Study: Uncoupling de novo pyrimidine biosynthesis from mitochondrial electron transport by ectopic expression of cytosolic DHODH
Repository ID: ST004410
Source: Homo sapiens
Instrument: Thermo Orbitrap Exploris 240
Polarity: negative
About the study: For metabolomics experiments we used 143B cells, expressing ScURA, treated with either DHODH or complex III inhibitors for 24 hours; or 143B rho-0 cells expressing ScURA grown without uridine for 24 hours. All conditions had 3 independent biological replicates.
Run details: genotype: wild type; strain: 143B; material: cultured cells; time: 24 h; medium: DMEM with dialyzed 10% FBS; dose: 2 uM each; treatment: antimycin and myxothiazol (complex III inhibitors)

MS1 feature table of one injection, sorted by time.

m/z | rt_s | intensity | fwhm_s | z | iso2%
181.966 | 442 | 3.2e5 | 6 | - | -
271.228 | 442 | 3.2e5 | 8 | - | -
213.186 | 442 | 2.6e5 | 25 | - | -
316.116 | 442 | 2.3e5 | 7 | - | -
421.586 | 442 | 1.6e5 | 7 | - | -
101.024 | 443 | 1.9e6 | 17 | - | -
143.035 | 443 | 7.7e5 | 16 | - | -
253.217 | 443 | 7.1e5 | 20 | - | -
304.071 | 443 | 5.8e5 | 7 | - | -
185.118 | 443 | 4.4e5 | 12 | - | -
199.134 | 443 | 4.0e5 | 7 | - | -
84.009 | 443 | 4.0e5 | 17 | - | -
277.033 | 443 | 3.0e5 | 9 | - | -
417.187 | 443 | 2.8e5 | 15 | - | -
126.003 | 443 | 2.7e5 | 5 | - | -
121.030 | 443 | 2.5e5 | 7 | - | -
382.047 | 443 | 2.3e5 | 4 | - | -
147.030 | 443 | 1.9e5 | 20 | - | -
221.082 | 443 | 1.9e5 | 7 | - | -
281.161 | 443 | 1.7e5 | 9 | - | -
310.054 | 443 | 1.3e5 | 7 | - | -
161.046 | 444 | 1.2e6 | 12 | - | -
199.170 | 444 | 6.0e5 | 18 | - | -
129.056 | 444 | 5.9e5 | 75 | - | -
275.054 | 444 | 5.6e5 | 14 | - | -
188.068 | 444 | 5.5e5 | 12 | - | -
662.603 | 444 | 3.2e5 | 9 | - | -
255.224 | 444 | 2.9e5 | 8 | - | -
383.099 | 444 | 2.8e5 | 10 | - | -
170.997 | 444 | 2.7e5 | 20 | - | -
149.046 | 444 | 2.4e5 | 13 | - | -
87.045 | 444 | 1.7e5 | 18 | - | -
227.165 | 444 | 1.5e5 | 7 | - | -
102.064 | 444 | 1.1e5 | 6 | - | -
367.105 | 445 | 2.3e6 | 15 | - | -
113.024 | 445 | 2.1e6 | 14 | - | -
431.091 | 445 | 1.8e6 | 6 | 1 | -
402.164 | 445 | 8.2e5 | 10 | - | -
842.165 | 445 | 7.9e5 | 7 | 1 | -
359.119 | 445 | 7.2e5 | 7 | - | -
166.054 | 445 | 6.4e5 | 20 | - | -
203.020 | 445 | 5.6e5 | 8 | - | -
257.240 | 445 | 5.2e5 | 14 | - | -
547.168 | 445 | 3.3e5 | 10 | - | -
292.059 | 445 | 3.3e5 | 4 | - | -
285.271 | 445 | 3.0e5 | 22 | - | -
116.072 | 445 | 2.5e5 | 8 | - | -
787.116 | 445 | 2.5e5 | 6 | - | -
83.014 | 445 | 2.2e5 | 17 | - | -
213.150 | 445 | 2.2e5 | 25 | - | -
173.118 | 445 | 1.4e5 | 9 | - | -
366.108 | 446 | 8.3e5 | 14 | - | -
243.028 | 446 | 7.4e5 | 10 | - | -
171.103 | 446 | 6.7e5 | 31 | - | -
698.078 | 446 | 5.4e5 | 23 | - | -
563.179 | 446 | 3.4e5 | 11 | - | -
95.014 | 446 | 2.7e5 | 13 | - | -
830.152 | 446 | 2.7e5 | 16 | - | -
508.121 | 446 | 2.1e5 | 7 | - | -
86.000 | 446 | 1.6e5 | 11 | - | -
243.039 | 446 | 1.4e5 | 6 | - | -
75.009 | 447 | 1.5e6 | 26 | - | -
188.056 | 447 | 1.2e6 | 3 | - | -
278.981 | 447 | 5.7e5 | 5 | - | -
242.052 | 447 | 5.7e5 | 12 | - | -
165.019 | 447 | 3.6e5 | 17 | - | -
97.029 | 447 | 1.9e5 | 23 | - | -
576.030 | 447 | 1.7e5 | 7 | - | -
112.986 | 447 | 2.1e6 | 28 | - | -
85.030 | 447 | 5.5e5 | 17 | - | -
331.555 | 447 | 5.0e5 | 4 | - | -
174.052 | 447 | 2.5e5 | 6 | - | -
171.066 | 447 | 2.0e5 | 19 | - | -
114.028 | 447 | 1.7e5 | 4 | - | -
60.999 | 448 | 5.1e5 | 7 | - | -
385.146 | 448 | 3.0e5 | 12 | - | -
686.099 | 448 | 2.4e5 | 9 | - | -
481.163 | 448 | 1.8e5 | 7 | - | -
321.087 | 449 | 8.9e5 | 19 | - | -
257.078 | 449 | 3.0e5 | 23 | - | -
157.123 | 449 | 2.7e5 | 57 | - | -
173.082 | 449 | 2.2e5 | 13 | - | -
173.046 | 449 | 1.7e5 | 7 | - | -
306.048 | 449 | 1.6e5 | 7 | - | -
613.160 | 450 | 2.2e6 | 26 | 1 | -
127.051 | 450 | 1.8e6 | 7 | - | -
306.065 | 450 | 6.7e5 | 16 | - | -
131.071 | 450 | 1.9e5 | 12 | - | -
307.074 | 451 | 1.2e6 | 29 | - | -
635.142 | 451 | 9.1e5 | 9 | 1 | -
167.044 | 451 | 4.7e5 | 9 | - | -
305.064 | 451 | 1.9e5 | 9 | - | -
308.067 | 451 | 1.5e5 | 5 | - | -
171.139 | 452 | 4.7e5 | 57 | - | -
508.065 | 452 | 4.3e5 | 17 | - | -
76.520 | 452 | 4.1e5 | 12 | - | -
132.868 | 452 | 2.2e5 | 26 | - | -
76.519 | 452 | 2.0e5 | 9 | - | -
254.078 | 452 | 1.9e5 | 6 | - | -
404.053 | 452 | 1.8e5 | 7 | - | -
183.036 | 452 | 1.8e5 | 14 | - | -
146.046 | 453 | 2.0e6 | 3 | - | -
328.058 | 453 | 1.9e6 | 18 | 1 | -
272.089 | 453 | 1.0e6 | 31 | - | -
433.103 | 453 | 7.7e5 | 15 | - | -
356.149 | 453 | 4.0e5 | 17 | - | -
314.116 | 453 | 2.4e5 | 15 | - | -
496.109 | 453 | 2.3e5 | 12 | - | -
810.177 | 453 | 1.4e5 | 9 | - | -
493.119 | 454 | 6.0e5 | 7 | - | -
185.155 | 454 | 2.6e5 | 28 | - | -
517.164 | 454 | 1.7e5 | 13 | - | -
329.087 | 454 | 1.5e5 | 6 | - | -
237.134 | 454 | 1.5e5 | 14 | - | -
146.059 | 455 | 9.6e5 | 10 | - | -
61.000 | 455 | 4.7e5 | 8 | - | -
347.050 | 455 | 3.1e5 | 8 | - | -
482.040 | 455 | 1.7e5 | 9 | - | -
97.041 | 455 | 1.7e5 | 10 | - | -
291.131 | 456 | 2.1e6 | 9 | 1 | -
61.000 | 456 | 5.3e5 | 7 | - | -
181.039 | 456 | 5.2e5 | 10 | - | -
495.115 | 456 | 3.8e5 | 8 | - | -
249.055 | 456 | 1.9e5 | 15 | - | -
128.997 | 456 | 1.3e5 | 4 | - | -
109.041 | 457 | 3.0e5 | 13 | - | -
100.040 | 457 | 3.0e5 | 8 | - | -
184.961 | 457 | 2.0e5 | 24 | - | -
60.981 | 457 | 1.8e5 | 51 | - | -
475.146 | 457 | 1.8e5 | 9 | - | -
808.171 | 458 | 1.6e6 | 12 | 1 | -
319.027 | 458 | 1.3e6 | 7 | - | -
145.065 | 458 | 6.1e5 | 14 | - | -
346.055 | 458 | 3.5e5 | 10 | - | -
60.995 | 459 | 1.4e6 | 5 | - | -
273.092 | 459 | 1.4e5 | 10 | - | -
131.046 | 460 | 1.8e6 | 12 | - | -
540.053 | 460 | 1.8e6 | 21 | 1 | -
314.097 | 460 | 6.1e5 | 6 | - | -
96.977 | 460 | 4.2e5 | 12 | - | -
73.567 | 460 | 2.9e5 | 11 | - | -
172.958 | 460 | 2.8e5 | 13 | - | -
257.055 | 460 | 2.1e5 | 5 | - | -
700.075 | 460 | 1.4e5 | 10 | - | -
121.041 | 461 | 9.5e5 | 19 | - | -
170.046 | 461 | 5.4e5 | 15 | - | -
82.030 | 461 | 3.9e5 | 19 | - | -
295.094 | 461 | 3.4e5 | 10 | - | -
239.140 | 461 | 3.0e5 | 26 | - | -
366.043 | 461 | 2.1e5 | 6 | - | -
328.128 | 461 | 1.2e6 | 10 | - | -
76.970 | 461 | 1.0e6 | 14 | - | -
130.087 | 461 | 4.1e5 | 16 | - | -
76.520 | 461 | 3.7e5 | 15 | - | -
845.168 | 461 | 2.6e5 | 7 | - | -
193.035 | 461 | 2.0e5 | 8 | - | -
218.067 | 462 | 1.0e6 | 10 | - | -
809.154 | 462 | 3.0e5 | 10 | - | -
615.156 | 463 | 1.9e5 | 25 | - | -
99.045 | 463 | 1.5e5 | 6 | - | -
101.061 | 464 | 1.5e6 | 51 | - | -
174.041 | 464 | 1.3e6 | 4 | - | -
95.980 | 464 | 5.2e5 | 14 | - | -
146.050 | 464 | 3.1e5 | 8 | - | -
159.066 | 464 | 1.8e5 | 9 | - | -
304.061 | 465 | 1.6e6 | 17 | 1 | -
291.083 | 465 | 1.8e5 | 9 | - | -
818.208 | 465 | 1.8e5 | 9 | - | -
309.076 | 466 | 6.3e5 | 30 | - | -
306.048 | 466 | 2.8e5 | 19 | - | -
98.967 | 467 | 2.2e6 | 35 | - | -
489.142 | 467 | 2.1e6 | 17 | 1 | -
819.262 | 467 | 2.9e5 | 14 | - | -
797.229 | 467 | 2.7e5 | 12 | - | -
296.942 | 467 | 2.4e5 | 15 | - | -
306.088 | 468 | 7.0e5 | 17 | - | -
361.995 | 468 | 2.1e5 | 10 | - | -
280.036 | 468 | 1.6e5 | 5 | - | -
305.045 | 469 | 1.7e6 | 17 | - | -
152.535 | 469 | 1.1e6 | 18 | - | -
306.067 | 469 | 7.2e5 | 14 | - | -
288.066 | 469 | 3.7e5 | 31 | - | -
190.061 | 469 | 3.0e5 | 21 | - | -
131.071 | 469 | 2.3e5 | 24 | - | -
672.208 | 469 | 2.1e5 | 17 | - | -
147.030 | 469 | 1.7e5 | 6 | - | -
658.177 | 470 | 2.6e5 | 9 | - | -
796.226 | 471 | 8.1e5 | 11 | - | -
434.087 | 471 | 4.7e5 | 6 | - | -
382.550 | 471 | 1.9e5 | 8 | - | -
511.124 | 471 | 1.7e5 | 16 | - | -
99.009 | 471 | 1.5e5 | 17 | - | -
231.062 | 472 | 1.8e6 | 13 | - | -
104.035 | 472 | 1.7e6 | 4 | - | -
170.046 | 472 | 6.3e5 | 8 | - | -
338.067 | 472 | 1.5e5 | 8 | - | -
189.060 | 473 | 1.8e6 | 10 | - | -
521.132 | 473 | 1.3e6 | 8 | 1 | -
302.099 | 473 | 3.2e5 | 24 | - | -
121.030 | 473 | 1.5e5 | 11 | - | -
704.198 | 473 | 2.5e5 | 8 | - | -
153.036 | 473 | 1.8e5 | 7 | - | -
168.028 | 474 | 4.5e5 | 18 | - | -
243.062 | 474 | 3.3e5 | 14 | - | -
293.099 | 474 | 3.2e5 | 17 | - | -
285.271 | 474 | 2.6e5 | 24 | - | -
183.971 | 474 | 2.3e5 | 9 | - | -
184.961 | 474 | 1.8e5 | 9 | - | -
199.000 | 474 | 1.5e5 | 19 | - | -
89.024 | 475 | 2.1e6 | 45 | 1 | -
261.073 | 475 | 1.0e6 | 9 | - | -
361.101 | 475 | 2.1e5 | 5 | - | -
170.997 | 475 | 1.4e5 | 10 | - | -
99.045 | 475 | 1.3e5 | 7 | - | -
315.081 | 476 | 1.2e6 | 11 | - | -
146.042 | 476 | 7.3e5 | 12 | - | -
199.170 | 476 | 6.3e5 | 80 | - | -
226.862 | 476 | 4.9e5 | 14 | - | -
488.162 | 476 | 4.5e5 | 12 | - | -
349.018 | 476 | 3.0e5 | 6 | - | -
132.030 | 477 | 1.1e6 | 4 | - | -
476.165 | 477 | 6.0e5 | 8 | - | -
397.114 | 477 | 5.5e5 | 6 | - | -
498.146 | 477 | 3.4e5 | 7 | - | -
143.071 | 477 | 3.1e5 | 8 | - | -
544.167 | 477 | 2.9e5 | 9 | - | -
727.234 | 477 | 2.6e5 | 5 | - | -
265.083 | 477 | 2.6e5 | 9 | - | -
153.226 | 477 | 1.2e5 | 6 | - | -
102.056 | 478 | 1.5e6 | 15 | - | -
245.971 | 478 | 2.8e5 | 6 | - | -
357.133 | 478 | 1.4e5 | 6 | - | -
115.076 | 478 | 1.3e5 | 6 | - | -
159.066 | 478 | 1.2e5 | 17 | - | -
659.231 | 479 | 1.2e6 | 9 | 1 | -
166.054 | 479 | 5.4e5 | 36 | - | -
72.993 | 479 | 1.8e5 | 9 | - | -
147.030 | 479 | 1.4e5 | 4 | - | -
119.035 | 479 | 1.3e5 | 6 | - | -
187.098 | 479 | 1.3e5 | 7 | - | -
78.959 | 480 | 2.2e6 | 9 | - | -
681.213 | 480 | 2.2e5 | 9 | - | -
165.041 | 480 | 1.8e5 | 22 | - | -
218.035 | 481 | 9.6e5 | 13 | - | -
110.985 | 481 | 3.9e5 | 17 | - | -
291.083 | 481 | 3.8e5 | 11 | - | -
147.043 | 481 | 3.5e5 | 14 | - | -
95.962 | 481 | 3.2e5 | 9 | - | -
287.101 | 481 | 2.3e5 | 8 | - | -
213.186 | 481 | 2.1e5 | 23 | - | -
167.035 | 481 | 1.9e5 | 9 | - | -
365.124 | 481 | 1.7e5 | 6 | - | -
168.989 | 481 | 1.4e5 | 8 | - | -
122.985 | 482 | 5.6e5 | 6 | - | -
842.297 | 482 | 4.7e5 | 8 | - | -
512.177 | 482 | 1.9e5 | 8 | - | -
168.043 | 483 | 1.2e6 | 11 | - | -
695.244 | 483 | 7.0e5 | 8 | 1 | -
427.125 | 483 | 5.2e5 | 7 | - | -
220.032 | 483 | 4.0e5 | 10 | - | -
239.140 | 483 | 3.0e5 | 16 | - | -
213.150 | 483 | 1.8e5 | 21 | - | -
175.995 | 483 | 1.8e5 | 6 | - | -
165.019 | 483 | 1.7e5 | 20 | - | -
152.012 | 483 | 1.2e5 | 5 | - | -
280.036 | 484 | 8.7e5 | 8 | - | -
548.190 | 484 | 3.7e5 | 8 | - | -
103.004 | 484 | 1.9e5 | 6 | - | -
145.051 | 484 | 1.3e5 | 21 | - | -
97.041 | 484 | 1.3e5 | 12 | - | -
176.045 | 485 | 2.3e5 | 17 | - | -
687.274 | 486 | 1.9e5 | 5 | - | -
156.030 | 486 | 2.0e5 | 18 | - | -
171.066 | 486 | 1.9e5 | 29 | - | -
96.009 | 486 | 1.5e5 | 12 | - | -
114.020 | 487 | 5.8e5 | 12 | - | -
60.987 | 487 | 5.1e5 | 8 | - | -
130.051 | 487 | 4.3e5 | 12 | - | -
504.207 | 487 | 1.9e5 | 7 | - | -
321.142 | 487 | 1.7e5 | 8 | - | -
328.058 | 487 | 1.5e5 | 12 | - | -
723.286 | 487 | 1.4e5 | 4 | - | -
256.232 | 487 | 1.4e5 | 6 | - | -
61.000 | 488 | 7.7e5 | 4 | - | -
357.154 | 488 | 7.3e5 | 7 | - | -
540.220 | 488 | 2.7e5 | 7 | - | -
128.997 | 488 | 1.7e5 | 15 | - | -
121.030 | 488 | 1.7e5 | 18 | - | -
203.067 | 488 | 1.6e5 | 15 | - | -
102.020 | 488 | 1.6e5 | 6 | - | -
343.123 | 488 | 1.5e5 | 8 | - | -
131.083 | 489 | 1.4e6 | 9 | - | -
349.183 | 489 | 4.7e5 | 6 | - | -
217.083 | 489 | 2.4e5 | 8 | - | -
60.981 | 489 | 1.8e5 | 33 | - | -
160.062 | 489 | 1.4e5 | 11 | - | -
299.026 | 489 | 9.1e4 | 7 | - | -
343.090 | 490 | 3.5e5 | 10 | - | -
196.070 | 490 | 2.4e5 | 7 | - | -
281.161 | 490 | 1.3e5 | 12 | - | -
114.056 | 490 | 8.6e4 | 9 | - | -
182.964 | 491 | 5.2e5 | 60 | - | -
274.104 | 491 | 1.4e5 | 6 | - | -
516.204 | 492 | 4.5e5 | 8 | - | -
404.104 | 492 | 2.9e5 | 5 | - | -
272.054 | 492 | 2.1e5 | 7 | - | -
789.140 | 493 | 4.4e5 | 10 | - | -
414.097 | 493 | 1.8e5 | 16 | - | -
247.094 | 493 | 1.4e5 | 10 | - | -
378.026 | 493 | 1.3e5 | 7 | - | -
67.342 | 494 | 1.2e6 | 5 | - | -
273.038 | 494 | 6.7e5 | 9 | - | -
476.074 | 494 | 3.0e5 | 16 | - | -
334.126 | 494 | 2.0e5 | 10 | - | -
243.099 | 494 | 1.4e5 | 14 | - | -
111.009 | 494 | 9.3e4 | 6 | - | -
534.068 | 496 | 1.9e5 | 8 | - | -
433.086 | 496 | 1.8e5 | 7 | - | -
89.043 | 496 | 1.7e5 | 16 | - | -
170.997 | 496 | 1.6e5 | 6 | - | -
86.025 | 496 | 1.6e5 | 7 | - | -
95.980 | 496 | 1.4e5 | 17 | - | -
472.062 | 496 | 1.1e5 | 8 | - | -
67.342 | 497 | 1.5e6 | 4 | - | -
134.047 | 497 | 5.3e5 | 9 | - | -
470.046 | 497 | 5.0e5 | 7 | - | -
205.960 | 497 | 4.1e5 | 12 | - | -
642.165 | 497 | 3.8e5 | 7 | - | -
112.999 | 497 | 1.8e5 | 14 | - | -
474.146 | 498 | 1.1e6 | 12 | 1 | -
356.992 | 498 | 4.8e5 | 10 | - | -
207.956 | 498 | 2.0e5 | 7 | - | -
511.107 | 499 | 9.4e5 | 13 | - | -
461.081 | 499 | 3.1e5 | 12 | - | -
131.071 | 499 | 1.7e5 | 6 | - | -
341.108 | 499 | 8.7e5 | 17 | - | -
60.999 | 499 | 5.4e5 | 11 | - | -
60.987 | 499 | 4.8e5 | 9 | - | -
175.995 | 499 | 3.7e5 | 10 | - | -
175.025 | 499 | 3.2e5 | 12 | - | -
97.030 | 499 | 1.7e5 | 20 | - | -
346.055 | 499 | 1.5e5 | 10 | - | -
291.083 | 500 | 1.1e6 | 8 | - | -
161.046 | 500 | 1.0e6 | 23 | - | -
275.125 | 500 | 8.6e5 | 11 | - | -
194.906 | 500 | 6.5e5 | 10 | - | -
233.078 | 500 | 2.3e5 | 17 | - | -
199.098 | 500 | 2.1e5 | 13 | - | -
246.968 | 500 | 1.8e5 | 8 | - | -
125.024 | 500 | 1.4e5 | 18 | - | -
94.981 | 501 | 1.5e6 | 29 | - | -
352.996 | 501 | 9.9e5 | 11 | 1 | 59
98.025 | 501 | 6.8e5 | 87 | - | -
512.110 | 501 | 2.9e5 | 7 | - | -
319.044 | 501 | 1.5e5 | 8 | - | -
61.006 | 501 | 1.4e5 | 20 | - | -
116.072 | 501 | 1.3e5 | 22 | - | -
67.342 | 502 | 1.4e6 | 5 | - | -
513.122 | 502 | 6.5e5 | 8 | - | -
270.932 | 502 | 6.4e5 | 9 | - | -
61.003 | 502 | 3.3e5 | 21 | - | -
237.134 | 502 | 1.5e5 | 8 | - | -
114.056 | 502 | 1.2e5 | 8 | - | -
377.085 | 503 | 5.1e5 | 20 | - | -
116.929 | 503 | 4.6e5 | 11 | - | -
179.056 | 503 | 4.5e5 | 15 | - | -
343.019 | 503 | 3.5e5 | 5 | - | -
103.004 | 503 | 2.8e5 | 12 | - | -
100.986 | 503 | 1.7e5 | 19 | - | -
166.994 | 503 | 1.5e5 | 7 | - | -
162.049 | 503 | 1.2e5 | 10 | - | -
171.006 | 504 | 2.2e6 | 9 | - | -
341.004 | 504 | 9.3e5 | 8 | - | -
243.049 | 504 | 3.2e5 | 13 | - | -
151.520 | 504 | 1.5e5 | 12 | - | -
67.342 | 505 | 2.2e6 | 3 | - | -
239.017 | 505 | 2.7e5 | 14 | - | -
317.028 | 505 | 2.3e5 | 16 | - | -
96.009 | 505 | 1.3e5 | 9 | - | -
684.051 | 506 | 1.8e5 | 6 | - | -
90.028 | 506 | 1.5e5 | 7 | - | -
683.225 | 507 | 3.4e5 | 9 | - | -
60.968 | 507 | 1.6e5 | 7 | - | -
628.056 | 508 | 1.3e6 | 15 | 1 | -
606.042 | 508 | 4.4e5 | 6 | - | -
268.916 | 509 | 1.4e6 | 7 | - | -
129.019 | 509 | 7.2e5 | 21 | - | -
67.454 | 509 | 5.6e5 | 10 | - | -
151.520 | 509 | 2.7e5 | 5 | - | -
439.085 | 510 | 9.1e5 | 9 | - | -
726.033 | 510 | 7.2e5 | 7 | - | -
199.134 | 510 | 2.8e5 | 19 | - | -
196.895 | 511 | 2.3e6 | 4 | - | -
168.991 | 511 | 1.5e6 | 20 | - | -
78.959 | 511 | 1.5e6 | 4 | - | -
226.862 | 511 | 5.5e5 | 33 | - | -
704.051 | 512 | 1.1e6 | 6 | 1 | -
613.140 | 512 | 7.2e5 | 22 | - | -
178.884 | 512 | 4.7e5 | 5 | - | -
197.895 | 512 | 4.4e5 | 5 | - | -
